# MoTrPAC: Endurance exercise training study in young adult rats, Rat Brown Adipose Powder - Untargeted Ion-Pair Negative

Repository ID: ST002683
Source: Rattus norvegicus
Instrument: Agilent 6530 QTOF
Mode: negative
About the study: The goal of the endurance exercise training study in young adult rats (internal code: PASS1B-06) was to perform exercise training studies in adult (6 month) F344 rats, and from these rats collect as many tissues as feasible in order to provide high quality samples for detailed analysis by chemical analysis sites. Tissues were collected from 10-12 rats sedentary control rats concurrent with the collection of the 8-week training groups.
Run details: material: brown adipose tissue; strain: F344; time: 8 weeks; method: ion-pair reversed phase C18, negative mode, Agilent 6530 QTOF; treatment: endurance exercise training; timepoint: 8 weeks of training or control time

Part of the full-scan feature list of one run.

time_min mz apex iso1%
1.81 395.062 6.2e3 27
1.81 324.006 5.4e3 28
1.81 233.022 4.5e3 -
1.81 495.039 3.7e3 37
1.81 484.091 3.6e3 -
1.81 483.990 3.1e3 -
1.81 481.993 3.1e3 -
1.81 408.005 2.7e3 -
1.81 415.033 2.7e3 -
1.81 453.028 2.5e3 -
1.81 571.021 2.3e3 -
1.83 230.047 1.2e4 16
1.83 388.036 1.0e4 20
1.83 295.040 6.5e3 -
1.83 470.039 5.6e3 26
1.83 312.050 3.5e3 -
1.83 563.997 3.4e3 -
1.83 570.014 3.1e3 -
1.83 559.068 2.8e3 -
1.84 464.021 3.1e3 -
1.84 394.054 3.1e3 -
1.84 552.041 2.9e3 -
1.84 387.028 2.9e3 -
1.84 646.002 2.8e3 -
1.84 546.025 2.5e3 -
1.84 565.994 2.3e3 -
1.88 208.985 3.0e3 -
1.89 206.011 4.0e3 -
1.89 577.944 2.6e3 54
1.91 316.980 7.3e3 -
1.91 143.992 4.2e3 -
1.91 61.989 4.2e3 -
1.91 422.999 2.8e3 -
1.91 363.999 2.8e3 -
1.91 446.003 2.2e3 -
1.93 318.976 3.0e3 -
1.93 434.953 3.0e3 -
1.93 632.954 2.4e3 -
1.94 480.985 7.2e3 -
1.96 510.937 3.2e3 -
1.96 720.973 2.3e3 -
1.96 223.020 2.3e3 -
1.98 558.968 3.2e3 56
1.99 479.002 4.7e3 -
1.99 576.944 3.0e3 -
1.99 516.955 3.0e3 40
1.99 505.000 2.6e3 -
2.01 474.969 6.8e3 -
2.01 456.998 6.5e3 -
2.01 146.966 4.9e3 -
2.01 498.982 4.2e3 -
2.01 580.984 3.5e3 -
2.01 482.984 3.4e3 -
2.01 476.966 3.3e3 -
2.01 394.963 3.0e3 -
2.01 403.021 2.8e3 -
2.01 714.959 2.4e3 -
2.03 236.972 8.0e3 -
2.03 414.977 6.6e3 -
2.03 556.972 6.5e3 31
2.03 490.969 5.1e3 -
2.03 233.000 4.1e3 -
2.03 574.961 3.9e3 -
2.03 562.988 3.7e3 -
2.03 621.001 3.3e3 -
2.03 592.940 2.7e3 -
2.03 532.934 2.2e3 -
2.04 375.023 9.3e3 18
2.04 250.972 9.0e3 14
2.04 374.993 8.4e3 -
2.04 293.051 7.7e3 -
2.04 398.982 7.5e3 -
2.04 282.027 5.9e3 -
2.04 321.019 5.9e3 -
2.04 392.966 5.5e3 -
2.04 539.002 5.1e3 -
2.04 416.975 5.0e3 26
2.04 545.016 4.6e3 -
2.04 451.038 4.6e3 -
2.04 572.967 4.1e3 -
2.04 574.954 3.4e3 -
2.04 656.957 3.1e3 -
2.04 410.953 3.0e3 -
2.04 408.964 2.9e3 -
2.04 473.003 2.6e3 -
2.04 232.869 2.4e3 -
2.04 654.960 2.3e3 -
2.04 566.985 2.3e3 -
2.04 514.959 2.2e3 -
2.04 614.934 2.2e3 -
2.06 397.006 1.1e4 17
2.06 463.013 8.5e3 -
2.06 332.975 7.0e3 -
2.06 315.003 5.9e3 -
2.06 220.009 5.6e3 -
2.06 293.021 5.3e3 -
2.06 492.962 4.4e3 -
2.06 496.976 4.3e3 -
2.06 638.974 4.1e3 40
2.06 334.973 3.9e3 -
2.06 400.980 3.6e3 -
2.06 281.996 3.1e3 -
2.06 408.988 3.1e3 -
2.06 274.949 3.0e3 -
2.06 554.989 2.6e3 -
2.06 561.001 2.6e3 -
2.06 450.920 2.5e3 -
2.06 508.941 2.4e3 -
2.06 481.983 2.4e3 -
2.08 305.024 3.3e3 -
2.11 309.047 3.1e3 -
2.13 262.070 6.3e3 -
2.13 420.058 4.9e3 -
2.13 356.030 3.9e3 -
2.13 442.042 3.1e3 -
2.13 378.011 3.0e3 -
2.13 309.015 2.6e3 -
2.14 338.056 8.5e3 -
2.14 284.052 3.0e3 -
2.16 360.132 6.8e3 -
2.16 491.133 6.2e3 -
2.16 327.063 3.6e3 -
2.16 202.048 2.7e3 -
2.18 383.125 1.1e4 -
2.18 409.130 9.1e3 26
2.18 568.225 3.4e3 -
2.18 548.154 2.8e3 -
2.18 644.206 2.6e3 -
2.18 392.152 2.6e3 -
2.18 509.106 2.5e3 -
2.18 473.063 2.3e3 -
2.19 354.083 6.4e3 -
2.19 498.175 5.5e3 36
2.19 415.148 5.4e3 -
2.19 189.097 5.4e3 -
2.19 562.207 5.4e3 36
2.19 339.164 4.4e3 -
2.19 580.170 3.6e3 30
2.19 683.265 3.6e3 -
2.19 405.106 3.1e3 -
2.19 429.100 2.9e3 -
2.19 733.245 2.8e3 -
2.19 361.141 2.7e3 -
2.19 586.184 2.6e3 -
2.19 570.139 2.5e3 55
2.19 622.212 2.2e3 -
2.19 492.239 2.2e3 -
2.21 304.103 1.1e4 21
2.21 480.203 1.1e4 23
2.21 430.224 8.9e3 -
2.21 486.221 8.7e3 26
2.21 436.242 8.6e3 18
2.21 310.150 8.1e3 -
2.21 530.191 7.4e3 28
2.21 583.301 4.9e3 -
2.21 633.279 4.8e3 38
2.21 536.210 4.7e3 -
2.21 469.137 4.4e3 38
2.21 250.952 4.3e3 -
2.21 639.298 4.1e3 -
2.21 651.252 3.3e3 -
2.21 501.145 3.0e3 -
2.21 386.108 3.0e3 -
2.21 390.050 2.7e3 -
2.21 504.194 2.6e3 -
2.21 519.120 2.5e3 -
2.21 399.098 2.5e3 -
2.21 342.174 2.5e3 -
2.21 701.232 2.5e3 -
2.21 689.284 2.4e3 -
2.21 657.271 2.4e3 -
2.21 704.214 2.2e3 -
2.23 289.184 7.3e3 -
2.23 427.102 4.8e3 -
2.23 451.164 4.5e3 43
2.23 457.181 4.5e3 -
2.23 417.063 4.5e3 -
2.23 398.062 4.4e3 -
2.23 551.138 3.2e3 -
2.23 620.120 2.6e3 -
2.23 715.284 2.3e3 -
2.23 672.197 2.2e3 -
2.24 507.160 3.2e3 -
2.24 533.168 3.1e3 -
2.24 467.047 2.5e3 -
2.26 380.090 4.4e3 -
2.26 108.021 3.1e3 -
2.26 480.066 2.8e3 -
2.26 298.022 2.6e3 -
2.28 236.004 4.7e3 -
2.28 424.141 4.0e3 34
2.29 326.989 3.8e3 -
2.29 395.096 3.7e3 -
2.29 462.093 3.1e3 -
2.29 456.997 2.9e3 -
2.29 290.945 2.4e3 -
2.29 484.072 2.2e3 -
2.29 391.019 2.2e3 -
2.31 441.008 3.4e3 -
2.31 472.055 2.8e3 -
2.31 423.034 2.8e3 -
2.33 388.053 8.4e3 -
2.33 623.133 4.4e3 -
2.33 605.158 4.1e3 -
2.33 218.111 2.9e3 -
2.33 345.992 2.8e3 -
2.33 458.105 2.8e3 -
2.33 528.073 2.5e3 -
2.33 681.140 2.4e3 -
2.33 705.138 2.3e3 -
2.34 529.177 3.9e3 -
2.34 599.142 3.2e3 -
2.34 303.943 2.8e3 -
2.34 701.102 2.4e3 -
2.34 670.215 2.4e3 -
2.34 611.176 2.4e3 -
2.34 457.126 2.3e3 -
2.34 547.149 2.3e3 -
2.34 506.148 2.3e3 -
2.36 294.095 8.0e3 -
2.36 549.216 7.9e3 39
2.36 430.161 4.9e3 -
2.36 694.205 3.8e3 -
2.36 535.111 3.6e3 -
2.36 517.140 3.4e3 -
2.36 375.121 3.3e3 -
2.36 460.128 3.1e3 -
2.36 289.080 2.8e3 -
2.36 537.110 2.4e3 -
2.36 645.169 2.4e3 -
2.36 670.116 2.4e3 -
2.36 463.140 2.3e3 -
2.36 385.141 2.3e3 -
2.36 431.081 2.2e3 -
2.36 847.287 2.2e3 -
2.36 610.198 2.2e3 -
2.38 447.172 1.0e4 -
2.38 665.304 1.0e4 32
2.38 136.108 7.8e3 -
2.38 671.322 7.5e3 28
2.38 612.203 7.4e3 35
2.38 423.083 5.7e3 -
2.38 383.143 4.8e3 -
2.38 689.295 4.1e3 -
2.38 179.056 3.9e3 -
2.38 747.306 3.7e3 -
2.38 564.179 3.7e3 -
2.38 303.044 3.6e3 -
2.38 487.090 3.5e3 -
2.38 317.101 3.5e3 -
2.38 588.212 3.5e3 -
2.38 594.135 3.5e3 -
2.38 730.358 3.1e3 -
2.38 577.218 2.9e3 -
2.38 465.145 2.8e3 -
2.38 606.281 2.8e3 -
2.38 830.333 2.7e3 -
2.38 517.041 2.7e3 -
2.38 288.180 2.6e3 -
2.38 700.229 2.5e3 -
2.38 894.266 2.3e3 -
2.38 841.261 2.3e3 -
2.38 384.146 2.2e3 -
2.39 736.377 1.2e4 35
2.39 310.151 1.0e4 -
2.39 277.084 9.7e3 -
2.39 561.171 9.5e3 33
2.39 306.051 9.4e3 21
2.39 754.349 9.2e3 35
2.39 607.293 8.7e3 -
2.39 454.216 8.6e3 31
2.39 683.275 8.0e3 38
2.39 558.163 7.3e3 37
2.39 536.219 6.6e3 33
2.39 595.338 6.3e3 -
2.39 110.025 6.0e3 -
2.39 714.247 5.7e3 43
2.39 452.212 5.1e3 -
2.39 118.929 4.9e3 -
2.39 760.368 4.9e3 54
2.39 836.353 4.8e3 36
2.39 609.289 4.1e3 -
2.39 606.184 4.1e3 -
2.39 889.454 4.0e3 -
2.39 605.286 4.0e3 -
2.39 576.160 4.0e3 48
2.39 702.291 3.9e3 -
2.39 907.425 3.8e3 -
2.39 765.280 3.8e3 45
2.39 524.264 3.8e3 -
2.39 299.138 3.7e3 -
2.39 748.415 3.5e3 -
2.39 748.327 3.4e3 -
2.39 688.186 3.4e3 -
2.39 741.193 3.3e3 -
2.39 723.220 3.1e3 46
2.39 432.032 3.1e3 -
2.39 451.206 3.1e3 -
2.39 599.267 3.1e3 -
2.39 895.472 3.0e3 -
2.39 379.173 2.9e3 -
2.39 279.039 2.9e3 -
2.39 901.404 2.8e3 -
2.39 824.399 2.7e3 -
2.39 752.345 2.6e3 -
2.39 527.200 2.5e3 -
2.39 812.363 2.5e3 -
2.39 316.171 2.5e3 -
2.39 696.209 2.5e3 -
2.39 528.198 2.5e3 -
2.39 631.217 2.4e3 -
2.39 729.234 2.4e3 -
2.39 437.037 2.4e3 -
2.39 758.361 2.3e3 -
2.39 771.300 2.3e3 -
2.39 681.270 2.3e3 -
2.39 730.295 2.3e3 -
2.39 918.353 2.2e3 -
2.39 1060.500 2.2e3 -
2.39 412.112 2.2e3 -
2.39 565.175 2.2e3 -
2.39 613.311 2.2e3 -
2.41 459.126 1.2e4 -
2.41 132.924 1.1e4 -
2.41 742.395 8.7e3 30
2.41 114.934 8.7e3 -
2.41 100.934 7.4e3 -
2.41 417.067 7.1e3 36
2.41 588.115 7.0e3 36
2.41 215.065 6.6e3 -
2.41 111.021 5.9e3 -
2.41 246.029 5.6e3 -
2.41 270.006 5.5e3 -
2.41 600.250 5.1e3 -
2.41 402.159 4.7e3 -
2.41 818.380 4.4e3 37
2.41 659.285 3.5e3 -
2.41 453.200 3.3e3 -
2.41 677.256 3.3e3 -
2.41 446.193 3.3e3 -
2.41 567.191 3.0e3 -
2.41 445.195 3.0e3 -
2.41 867.320 3.0e3 -
2.41 534.214 3.0e3 -
2.41 429.101 2.9e3 -
2.41 913.445 2.9e3 -
2.41 677.340 2.7e3 -
2.41 720.264 2.7e3 -
2.41 753.331 2.6e3 -
2.41 140.035 2.5e3 -
2.41 441.057 2.4e3 -
2.41 883.433 2.4e3 -
2.41 555.235 2.4e3 -
2.41 691.290 2.3e3 -
2.43 594.230 8.4e3 34
2.43 115.921 7.5e3 -
2.43 541.130 7.0e3 25
2.43 371.189 5.5e3 -
2.43 570.145 5.4e3 37
2.43 435.037 5.2e3 -
2.43 461.123 4.8e3 40
2.43 696.275 4.8e3 33
2.43 200.057 4.3e3 -
2.43 618.222 3.5e3 -
2.43 432.073 3.2e3 -
2.43 759.259 3.0e3 -
2.43 271.006 2.7e3 -
2.43 442.115 2.5e3 -
2.43 466.036 2.2e3 -
2.44 99.926 1.2e4 -
2.44 360.154 4.9e3 -
2.44 625.201 4.8e3 -
2.44 643.174 4.5e3 -
2.44 676.233 3.2e3 -
2.44 131.916 3.2e3 -
2.44 543.199 3.0e3 -
2.44 134.047 2.6e3 -
2.44 741.288 2.6e3 -
2.44 770.188 2.4e3 -
2.44 538.122 2.3e3 -
2.46 523.157 7.9e3 29
2.46 470.056 6.4e3 -
2.46 430.077 6.0e3 -
2.46 376.098 5.4e3 -
2.46 472.125 5.1e3 -
2.46 390.052 3.9e3 -
2.46 617.114 3.7e3 39
2.46 303.082 2.9e3 -
2.46 699.115 2.9e3 -
2.46 458.102 2.8e3 -
2.46 499.067 2.8e3 -
2.46 490.098 2.7e3 -
2.48 452.082 9.4e3 19
2.48 552.058 5.4e3 -
2.48 478.142 5.1e3 -
2.48 554.126 4.0e3 -
2.48 572.098 3.8e3 -
2.48 576.104 3.8e3 -
2.48 512.079 3.7e3 36
2.48 610.069 3.1e3 -
